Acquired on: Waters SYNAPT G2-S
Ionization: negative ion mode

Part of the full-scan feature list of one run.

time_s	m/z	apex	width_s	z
844	341.865	1.6e2	8	-
846	217.865	2.8e2	12	-
846	354.833	1.2e2	11	-
848	443.863	2.0e2	18	-
848	241.898	1.8e2	20	-
848	136.984	1.7e2	14	-
848	452.809	8.1e1	10	-
849	149.908	2.9e2	8	-
849	156.895	1.6e2	20	-
849	576.752	1.6e2	10	-
850	325.182	2.7e2	22	-
850	550.793	1.7e2	13	-
850	209.925	1.2e2	5	-
851	265.827	2.1e2	53	-
851	428.791	1.3e2	19	-
852	241.901	2.2e2	30	-
852	401.830	1.8e2	16	-
852	162.983	1.6e2	5	-
852	246.885	1.5e2	22	-
853	178.052	2.2e2	11	-
853	196.919	1.8e2	12	-
853	346.840	1.7e2	10	-
853	218.867	1.3e2	7	-
854	324.858	2.4e2	14	-
854	407.817	1.9e2	7	-
854	311.831	1.8e2	27	-
854	339.197	1.4e2	9	-
854	176.958	1.4e2	11	-
854	309.855	8.9e1	10	-
855	146.931	2.1e2	16	-
856	241.884	2.2e2	23	-
856	369.857	2.2e2	7	-
856	291.864	1.0e2	11	-
858	378.917	2.6e2	7	-
858	263.863	2.0e2	6	-
858	149.909	1.8e2	10	-
858	394.888	1.8e2	15	-
859	446.158	2.2e2	10	-
859	492.804	1.8e2	13	-
859	219.845	1.5e2	18	-
860	217.862	2.5e2	6	-
860	307.890	2.3e2	56	-
860	102.956	1.3e2	16	-
860	440.886	1.3e2	17	-
860	256.953	1.2e2	15	-
861	258.915	2.3e2	6	-
861	407.847	1.7e2	14	-
861	492.800	1.6e2	16	-
861	475.832	1.2e2	6	-
862	209.927	2.7e2	6	-
862	200.881	1.6e2	22	-
862	375.844	1.4e2	15	-
862	160.842	1.0e2	6	-
863	437.846	2.3e2	20	-
863	180.911	2.0e2	23	-
863	392.846	1.6e2	28	-
864	184.950	2.1e2	36	-
865	210.949	2.2e2	20	-
865	350.855	1.6e2	23	-
865	469.815	1.0e2	10	-
866	297.900	2.4e2	57	-
866	335.890	2.1e2	28	-
866	237.873	1.2e2	10	-
867	459.826	2.3e2	23	-
867	134.988	1.2e2	8	-
869	215.868	1.5e2	12	-
869	118.967	1.5e2	16	-
869	261.853	1.4e2	7	-
870	164.896	2.0e2	17	-
870	290.885	1.6e2	32	-
870	227.896	1.4e2	17	-
870	218.869	1.3e2	8	-
871	311.167	2.8e2	14	-
871	160.893	2.3e2	17	-
871	372.901	1.6e2	17	-
871	443.864	1.3e2	7	-
871	371.898	1.2e2	11	-
872	424.817	2.6e2	22	-
873	385.189	2.0e2	6	-
873	631.179	1.9e2	24	-
874	401.830	1.7e2	8	-
874	212.004	1.4e2	12	-
874	329.872	1.1e2	15	-
874	186.931	1.0e2	15	-
875	211.905	1.7e2	10	-
876	489.827	1.2e2	20	-
876	397.855	1.1e2	7	-
876	379.820	1.1e2	6	-
877	269.212	9.1e1	9	-
878	372.902	1.6e2	7	-
878	394.888	1.1e2	9	-
881	324.857	1.5e2	8	-
882	297.240	8.7e1	9	-
883	326.904	1.1e2	11	-
884	446.906	9.0e1	7	-
885	236.931	1.7e2	13	-
886	191.936	1.2e2	14	-
886	221.842	1.1e2	5	-
887	261.849	1.5e2	22	-
887	236.926	1.5e2	10	-
888	443.861	1.2e2	6	-
889	276.894	9.7e1	10	-
891	237.871	1.3e2	11	-
891	158.894	1.3e2	10	-
897	166.911	2.9e2	13	-
